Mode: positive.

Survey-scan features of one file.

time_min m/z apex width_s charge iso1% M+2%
15.59 182.968 8.6e1 4 - - -
15.60 600.422 2.5e2 5 1 54 16
15.60 617.426 1.8e2 5 1 43 -
15.60 599.415 1.7e2 5 - - -
15.63 143.964 7.7e1 31 - - -
15.68 182.973 1.0e2 6 - - -
15.69 338.346 3.1e2 10 1 24 -
15.69 571.402 3.1e2 4 1 35 -
15.69 406.334 1.6e2 11 1 40 -
15.69 531.409 1.6e2 4 - - -
15.69 384.353 1.1e2 10 - - -
15.71 101.073 8.3e1 37 - - -
15.73 937.592 4.3e2 11 1 52 21
15.74 932.636 2.4e2 11 - - -
15.76 600.423 1.0e2 3 - - -
15.76 591.510 9.1e1 7 - - -
15.76 592.576 8.0e1 5 - - -
15.78 933.638 1.4e2 11 1 40 -
15.79 354.197 7.6e1 5 - - -
15.80 395.224 3.2e2 4 1 19 54
15.80 607.429 1.5e2 3 1 43 -
15.80 393.226 1.1e2 5 - - -
15.80 354.203 8.6e1 5 - - -
15.80 352.199 8.0e1 4 - - -
15.86 141.963 1.0e2 4 - - -
15.86 182.972 8.1e1 7 - - -
15.86 711.472 2.9e2 4 1 33 -
15.92 737.483 1.1e2 5 1 35 -
15.94 564.554 7.6e1 33 1 43 -
15.95 813.520 2.9e2 6 1 48 -
15.95 141.966 1.2e2 13 - - -
15.96 773.532 8.7e1 6 1 52 -
15.97 284.294 7.6e2 3 - - -
15.97 285.302 1.7e2 4 - - -
15.97 611.474 9.5e1 5 1 56 -
16.00 600.422 3.2e2 3 1 39 12
16.00 599.415 2.3e2 4 - - -
16.00 601.424 1.5e2 3 - - -
16.01 617.430 1.4e2 4 1 51 -
16.02 665.394 1.6e2 3 - - -
16.03 367.286 6.9e2 3 1 28 -
16.03 349.280 1.7e2 3 - - -
16.04 310.293 2.1e3 2 - - -
16.04 311.313 9.6e2 3 1 15 -
16.04 293.288 2.0e2 5 - - -
16.04 310.740 1.1e2 3 - - -
16.04 619.616 1.1e2 4 - - -
16.04 620.617 9.0e1 7 1 46 -
16.04 389.276 8.5e1 3 - - -
16.08 141.964 1.1e2 19 - - -
16.11 566.569 7.9e1 24 - - -
16.19 336.325 1.2e3 3 - - -
16.19 319.304 3.7e2 3 1 26 -
16.19 600.422 1.1e2 5 - - -
16.19 599.421 9.4e1 8 - - -
16.19 780.562 7.6e1 14 - - -
16.19 337.333 3.7e2 4 - - -
16.19 310.316 1.5e2 6 - - -
16.32 607.298 1.8e2 3 1 44 -
16.32 606.295 1.2e2 2 - - -
16.47 749.547 8.9e1 4 - - -
16.49 813.523 9.5e1 4 1 51 28
16.49 700.562 8.5e1 4 1 39 -
16.50 705.518 8.6e1 4 1 42 -
16.51 101.072 1.4e2 65 - - -
16.52 611.193 2.1e2 9 1 64 -
16.52 624.208 1.2e2 9 1 64 49
16.54 610.191 3.1e2 9 - - -
16.54 324.329 1.7e2 4 1 28 -
16.56 617.476 8.4e1 4 - - -
16.66 279.164 8.3e1 4 - - -
16.67 413.267 1.1e3 4 - - -
16.67 391.287 7.8e2 3 1 28 -
16.67 414.276 3.2e2 4 - - -
16.67 803.548 3.1e2 3 1 52 -
16.67 149.026 2.3e2 4 1 10 -
16.67 429.250 9.7e1 3 - - -
16.69 393.302 3.0e2 4 - - -
16.70 371.311 7.6e1 5 - - -
16.84 552.186 9.5e1 6 - - -
16.84 536.166 1.7e3 6 1 50 37
16.84 541.130 3.5e2 6 1 51 39
16.84 550.186 2.4e2 6 - - -
16.84 551.188 1.4e2 6 - - -
16.85 557.100 1.2e2 6 1 51 54
16.96 958.565 1.0e2 5 - - -
16.97 957.576 1.6e2 4 - - -
17.01 675.680 4.4e3 3 1 45 10
17.01 339.333 2.3e3 3 - - -
17.01 338.777 1.7e3 3 - - -
17.01 321.317 6.9e2 4 1 28 -
17.01 406.333 4.1e2 4 1 26 11
17.01 250.183 2.0e2 6 - - -
17.01 613.491 1.5e2 7 - - -
17.01 360.332 9.4e1 4 - - -
17.01 303.308 9.1e1 3 - - -
17.01 266.177 1.7e2 4 - - -
17.01 697.667 1.2e2 3 1 46 -
17.01 678.680 1.0e2 4 - - -
17.02 959.577 1.9e3 7 1 53 16
17.02 954.622 7.3e2 7 1 56 19
17.02 312.330 3.9e2 4 - - -
17.02 228.199 2.2e2 4 1 17 -
17.02 975.557 1.4e2 8 1 48 30
17.02 1274.932 1.1e2 4 1 100 -
17.02 313.338 8.6e1 5 - - -
17.03 614.490 9.0e1 5 - - -
17.04 934.530 1.2e2 10 1 39 -
17.04 968.632 7.7e1 8 1 64 -
17.05 893.503 1.4e2 6 1 56 -
17.06 933.527 1.9e2 10 - - -
17.06 893.492 1.5e2 9 - - -
17.06 853.471 1.2e2 9 - - -
17.09 594.599 8.8e1 43 - - -
17.16 708.518 5.3e2 7 1 42 16
17.16 764.539 4.8e2 7 1 42 12
17.16 750.527 4.7e2 6 1 51 18
17.16 763.524 4.5e2 7 - - -
17.16 694.502 3.7e2 7 1 56 15
17.16 701.425 8.2e1 4 - - -
17.17 685.442 6.0e2 7 1 45 13
17.17 663.461 3.6e2 7 1 46 18
17.17 747.539 9.5e1 6 1 66 -
17.19 680.487 9.2e1 6 1 35 -
17.23 580.583 7.8e1 32 1 51 -
17.25 622.631 8.1e1 20 - - -
17.32 775.544 1.4e2 4 1 42 -
17.45 797.525 5.5e3 4 1 42 11
17.45 792.569 2.0e3 3 1 51 13
17.45 771.472 7.4e2 4 1 43 13
17.45 613.491 5.0e2 4 1 44 16
17.45 806.585 4.6e2 3 1 52 19
17.45 691.410 4.5e2 4 1 37 14
17.45 1572.065 3.7e2 3 1 101 52
17.45 814.503 2.0e2 3 - - -
17.45 800.526 1.5e2 4 - - -
17.45 865.517 1.4e2 4 1 55 -
17.45 820.603 1.2e2 3 1 69 -
17.45 862.618 1.1e2 3 1 58 -
17.45 748.455 1.0e2 3 - - -
17.45 787.450 8.3e1 3 - - -
17.45 707.402 7.9e1 2 - - -
17.45 686.451 7.8e1 3 - - -
17.45 731.442 5.2e2 3 1 45 11
17.45 753.411 2.5e2 4 1 35 -
17.45 766.513 1.8e2 3 1 54 -
17.45 726.481 1.2e2 4 1 41 -
17.45 833.481 1.1e2 4 1 50 -
17.60 144.984 4.3e2 12 - - -
17.60 429.371 1.5e2 4 - - -
17.61 429.379 1.4e2 5 1 46 -
17.61 467.107 3.6e2 3 1 43 -
17.70 608.612 7.8e1 13 - - -
17.74 338.344 8.4e1 6 - - -
17.79 144.982 4.8e2 3 - - -
17.79 146.984 2.8e2 7 - - -
17.80 527.856 2.5e2 4 1 52 -
17.81 490.820 9.9e2 2 1 30 18
17.81 486.828 6.5e2 3 1 36 47
17.81 453.791 4.5e2 2 - - -
17.81 494.819 2.8e2 3 - - -
17.81 445.803 2.5e2 3 1 30 -
17.81 467.808 2.2e2 3 - - -
17.81 458.834 1.8e2 2 - - -
17.81 451.798 1.5e2 2 - - -
17.81 484.836 1.3e2 2 - - -
17.81 463.811 8.6e1 4 - - -
17.82 149.958 3.9e2 2 - - -
17.82 449.800 2.8e2 3 - - -
17.82 151.956 2.6e2 2 - - -
17.82 102.510 1.1e2 2 - - -
17.83 300.898 1.4e2 4 - - -
17.83 421.805 9.6e1 4 - - -
17.83 243.891 9.7e1 6 - - -
17.84 270.893 1.1e2 4 - - -
17.85 111.985 9.1e1 5 - - -
17.85 274.867 7.8e1 5 - - -
17.88 241.888 4.6e2 6 1 19 -
17.88 282.917 1.1e2 6 - - -
17.88 213.891 8.0e1 5 - - -
17.88 172.962 1.4e2 3 - - -
17.88 131.936 1.0e2 4 - - -
17.93 110.020 2.1e2 17 - - -
17.93 154.992 1.8e2 5 - - -
17.94 128.955 2.0e2 19 - - -
17.94 275.893 7.7e1 8 - - -
17.95 158.964 4.7e2 20 - - -
17.95 130.970 2.8e2 20 1 8 -
17.97 303.890 8.1e1 11 - - -
17.98 154.994 1.8e2 12 - - -
17.98 111.981 1.1e2 8 - - -
18.02 258.890 1.9e2 12 - - -
18.03 408.791 7.8e1 8 - - -
18.05 113.963 6.0e2 30 - - -
18.06 141.959 6.1e2 48 - - -
18.09 363.796 8.1e1 17 - - -
18.12 287.895 1.2e2 21 - - -
18.16 111.975 7.6e1 11 - - -
18.16 246.868 1.8e2 21 1 14 -
